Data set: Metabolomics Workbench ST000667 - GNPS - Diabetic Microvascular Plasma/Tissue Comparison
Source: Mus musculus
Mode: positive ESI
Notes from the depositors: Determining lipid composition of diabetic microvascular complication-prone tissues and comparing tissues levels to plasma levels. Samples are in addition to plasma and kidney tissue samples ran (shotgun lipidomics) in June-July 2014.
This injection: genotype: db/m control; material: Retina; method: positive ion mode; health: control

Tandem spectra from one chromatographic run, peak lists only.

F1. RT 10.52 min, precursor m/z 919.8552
612.8840: 4
613.8897: 52
614.8932: 100
615.8975: 9

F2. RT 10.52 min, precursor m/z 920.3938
612.8810: 3
613.8892: 43
614.8928: 93
615.8958: 100
616.8992: 7
917.3821: 3

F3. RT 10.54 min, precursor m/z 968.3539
59.0637: 6
69.0480: 7
797.7838: 3
908.3346: 10
968.3592: 100

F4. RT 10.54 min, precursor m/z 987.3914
58.9023: 4
88.0771: 30
612.8848: 18
824.7416: 14
905.7301: 21
905.7660: 71
919.2959: 100
921.2892: 36
921.3241: 14
968.9276: 7
969.9998: 22

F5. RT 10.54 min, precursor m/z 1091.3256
116.9673: 4
134.9765: 3
195.0365: 68
196.0438: 3
812.8036: 3
813.7863: 1
854.8591: 13
890.9684: 2
896.8813: 3
896.9202: 2
921.2941: 6
923.2885: 11
923.3176: 5
924.3045: 7
924.3353: 8
1006.2899: 4
1031.2911: 2
1091.3174: 100

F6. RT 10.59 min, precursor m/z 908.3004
355.0726: 2
429.0850: 2
562.5201: 1
579.5216: 2
602.8240: 1
603.8287: 9
604.8340: 12
605.8402: 12
606.8445: 12
607.8513: 9
608.8542: 7
609.8679: 7
610.8712: 4
611.8802: 3
612.8785: 1
614.8870: 1
624.5016: 1
650.5195: 2
847.7980: 2
908.2872: 100

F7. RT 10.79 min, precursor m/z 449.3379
59.0633: 76
116.9692: 19
128.9470: 16
196.0434: 38
217.0207: 26
253.0910: 6
254.0900: 11
255.1281: 100
262.8936: 23
280.9067: 36
306.9388: 31
346.9172: 27
361.0344: 48
388.9818: 21
431.0409: 15
449.3380: 61

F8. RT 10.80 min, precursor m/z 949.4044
611.8657: 2
612.8846: 10
612.9099: 13
613.8877: 11
642.8792: 2
644.9391: 55
645.9479: 24
949.3948: 100

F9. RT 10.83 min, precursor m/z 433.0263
104.9916: 11
186.9962: 21
195.0352: 8
217.0155: 9
221.0071: 5
237.0826: 6
238.9998: 100
239.0908: 3
260.9626: 4
263.0506: 4
265.9528: 4
268.9991: 33
303.0124: 4
314.9847: 5
315.0048: 4
345.0116: 3
345.0589: 8
372.9031: 6
372.9440: 6
397.2957: 3
412.7777: 3
433.0309: 22

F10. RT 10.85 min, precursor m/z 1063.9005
237.0827: 7
754.7469: 2
797.7829: 3
825.8143: 1
826.8155: 1
827.8283: 100
853.8311: 1
868.8723: 2
869.8644: 16
883.7598: 2

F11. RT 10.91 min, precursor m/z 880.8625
551.5040: 8
577.5115: 20
578.5204: 67
579.5261: 100
580.5343: 62
581.5388: 69
605.5463: 10
606.5493: 45
607.5568: 81
608.5647: 7
609.5691: 6
807.7539: 5
871.7691: 29

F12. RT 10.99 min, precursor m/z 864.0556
123.1140: 4
536.5024: 2
563.5170: 4
563.5276: 8
563.5460: 22
564.5359: 80
566.5195: 4
577.5199: 4
578.5039: 15
578.5153: 11
578.5396: 2
579.5272: 3
589.5551: 49
590.5562: 100
828.8457: 5
